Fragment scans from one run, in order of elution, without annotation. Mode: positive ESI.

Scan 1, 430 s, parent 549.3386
161.0596,19.85  171.0385,15.27  179.0680,21.37  207.1355,16.54  225.0749,20.36  377.1903,35.89  437.2103,15.77  489.3215,44.26  547.3681,22.39  549.3363,100.00

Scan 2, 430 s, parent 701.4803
331.1915,9.14  387.2323,13.31  401.2290,9.14  403.2374,8.91  403.2885,11.05  419.2336,13.54  641.3979,11.64  699.4502,16.87  699.4936,8.31  701.4799,100.00

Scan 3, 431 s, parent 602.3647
201.1239,56.40  228.1381,56.79  234.1151,38.35  246.1513,94.73  292.1467,50.00  317.1783,38.35  490.2336,36.84  542.3474,43.60  543.3511,43.60  602.3688,100.00

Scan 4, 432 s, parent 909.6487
209.1066,4.72  292.2209,4.09  349.1664,4.09  383.2006,5.78  433.2430,3.74  481.3432,4.79  583.4509,3.81  907.6458,4.93  908.1005,4.30  909.6472,100.00

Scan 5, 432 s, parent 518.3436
202.1257,15.76  209.0782,34.79  248.1279,26.05  349.2779,13.13  412.7841,14.66  456.3110,17.07  515.3842,69.58  516.3306,60.16  516.3840,60.40  518.3426,100.00

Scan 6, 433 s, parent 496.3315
123.0792,8.88  135.1171,5.19  158.9670,4.99  161.1354,5.09  236.1214,4.99  268.2306,4.79  387.7604,4.79  493.3495,6.29  494.3496,6.09  496.3288,100.00

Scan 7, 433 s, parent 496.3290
111.1200,9.92  121.0989,13.72  223.1360,11.07  226.9495,17.69  308.2228,10.25  313.2752,23.47  441.2071,15.70  481.3485,10.08  494.3461,11.90  496.3329,100.00

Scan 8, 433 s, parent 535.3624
149.1285,22.07  245.9032,17.87  387.2593,16.48  465.3200,21.51  493.3065,18.99  497.2752,19.27  498.2673,15.92  533.3306,26.54  533.3722,35.21  535.3563,100.00

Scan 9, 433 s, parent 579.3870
167.0701,12.14  177.1117,14.76  204.2612,12.14  211.1452,14.53  267.1219,44.04  277.1880,14.76  323.1514,23.80  493.3590,12.38  577.3996,16.66  579.3844,100.00

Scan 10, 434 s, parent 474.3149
251.0446,16.96  306.1218,12.67  307.1091,39.21  308.1181,19.69  363.1743,59.23  364.1731,14.89  419.2273,28.76  471.3703,19.18  472.3636,15.41  474.3183,100.00

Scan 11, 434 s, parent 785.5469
109.1072,4.72  125.0664,3.87  184.0703,9.52  499.3776,4.33  717.4631,4.72  775.6171,4.86  783.4894,4.72  783.5366,6.96  783.5742,7.48  785.5488,100.00

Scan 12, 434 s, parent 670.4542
227.1278,5.54  313.2735,5.77  327.2311,7.06  365.1388,5.69  401.2253,9.33  667.4244,12.14  667.4645,6.45  668.4680,6.07  668.5171,7.43  670.4553,100.00

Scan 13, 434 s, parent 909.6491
226.9481,9.43  271.9329,9.43  416.2128,8.94  438.2694,9.11  499.2932,8.94  505.3362,9.75  647.4940,9.27  907.4896,9.75  907.6398,15.61  909.6474,100.00

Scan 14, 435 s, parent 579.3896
208.2506,5.04  267.1223,5.45  267.1562,6.94  275.2647,4.88  321.1890,6.70  323.1536,8.92  440.3283,5.04  577.3618,8.35  577.3942,8.18  579.3878,100.00

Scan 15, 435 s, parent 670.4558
212.0917,3.92  401.2293,6.26  583.3740,3.99  601.3550,4.47  653.4862,5.09  667.4561,14.53  667.5049,8.74  668.4341,5.58  668.4583,6.88  670.4557,100.00

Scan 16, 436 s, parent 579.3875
209.1151,6.40  233.1273,6.79  252.1410,6.40  267.1157,7.31  304.1241,7.31  339.2876,8.09  526.3668,6.92  545.3708,8.23  577.3755,25.59  579.3914,100.00

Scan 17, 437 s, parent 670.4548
267.1503,3.54  305.2487,3.49  555.0121,3.93  636.7465,3.26  651.4305,3.54  664.0475,3.49  667.4466,11.34  668.4603,8.85  668.5149,11.06  670.4572,100.00

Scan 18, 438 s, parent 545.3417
109.1043,11.31  211.0919,14.31  215.0612,13.07  233.0764,39.58  234.0891,17.85  289.1040,35.86  313.2740,11.66  339.2901,20.67  543.3498,12.01  545.3435,100.00

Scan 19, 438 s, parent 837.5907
151.1164,8.92  172.9891,9.51  184.0747,11.74  226.9641,14.86  421.3351,11.29  483.3885,9.21  497.2865,12.93  523.3607,18.13  835.5765,10.85  837.5896,100.00

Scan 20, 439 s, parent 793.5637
139.1135,3.72  184.0708,4.52  253.2216,4.19  370.4013,4.12  547.3627,4.32  565.3413,4.72  791.0927,5.18  791.5208,4.32  791.6019,4.32  793.5616,100.00

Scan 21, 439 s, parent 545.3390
95.0905,51.71  160.9837,49.15  211.0940,100.00  233.0774,76.71  289.0980,88.77  303.1363,49.15  335.2645,59.47  339.2827,59.47  498.9281,47.41  545.3435,81.88

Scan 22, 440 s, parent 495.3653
113.0630,5.60  119.0909,6.54  131.0877,6.30  182.9784,6.18  183.0965,6.88  221.0792,5.72  269.2277,5.83  313.2776,8.75  493.4035,7.35  495.3631,100.00

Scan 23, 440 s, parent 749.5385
104.1095,3.92  189.0147,3.00  245.1303,3.92  464.2607,3.00  691.4662,3.71  745.5284,3.46  747.4648,4.83  747.4865,4.78  747.5262,3.26  749.5356,100.00

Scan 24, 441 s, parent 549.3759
128.9836,2.57  171.1036,2.43  211.0936,8.12  230.1736,2.43  283.1287,2.67  290.8966,2.38  339.2858,2.33  428.7844,2.77  547.3603,19.95  549.3755,100.00

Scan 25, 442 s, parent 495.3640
109.0628,8.76  122.0318,9.49  195.0935,8.94  213.1601,8.76  251.1128,9.67  424.2795,8.21  437.0048,8.76  493.3527,8.94  493.3862,14.23  495.3570,100.00

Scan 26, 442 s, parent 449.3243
93.0675,11.24  107.0867,12.41  119.0932,12.65  133.1012,10.07  174.1314,9.60  331.3023,9.84  344.0318,9.84  353.2952,11.24  376.2994,10.07  449.3228,100.00

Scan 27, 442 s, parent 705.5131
121.0716,2.76  221.9731,3.40  226.9548,3.57  265.1780,2.38  349.2034,2.42  448.2621,2.93  453.2943,2.64  571.3610,4.12  703.4788,4.55  705.5099,100.00

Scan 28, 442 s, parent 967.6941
184.0767,4.06  298.1513,4.06  399.2103,4.43  549.3731,5.69  550.3686,5.25  786.0461,4.43  965.6207,6.65  965.6428,6.35  965.6906,8.58  967.6901,100.00

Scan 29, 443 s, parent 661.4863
142.9626,2.77  214.1714,2.98  227.0887,3.23  231.1246,2.93  244.1755,2.93  337.0926,2.93  595.1216,3.28  659.4379,7.13  659.5311,4.00  661.4835,100.00

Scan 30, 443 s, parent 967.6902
75.0229,4.05  119.0844,3.98  191.1090,5.57  226.9437,4.63  449.3260,4.70  599.8799,4.05  964.6541,5.50  965.6393,5.13  965.6871,4.05  967.6915,100.00

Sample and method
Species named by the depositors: Homo sapiens
MS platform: maXis
Study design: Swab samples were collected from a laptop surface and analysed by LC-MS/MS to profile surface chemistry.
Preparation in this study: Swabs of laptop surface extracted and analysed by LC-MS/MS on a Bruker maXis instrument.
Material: laptop surface swab
Setting: laptop surface
Study: laptop v3
Keywords: Laptop
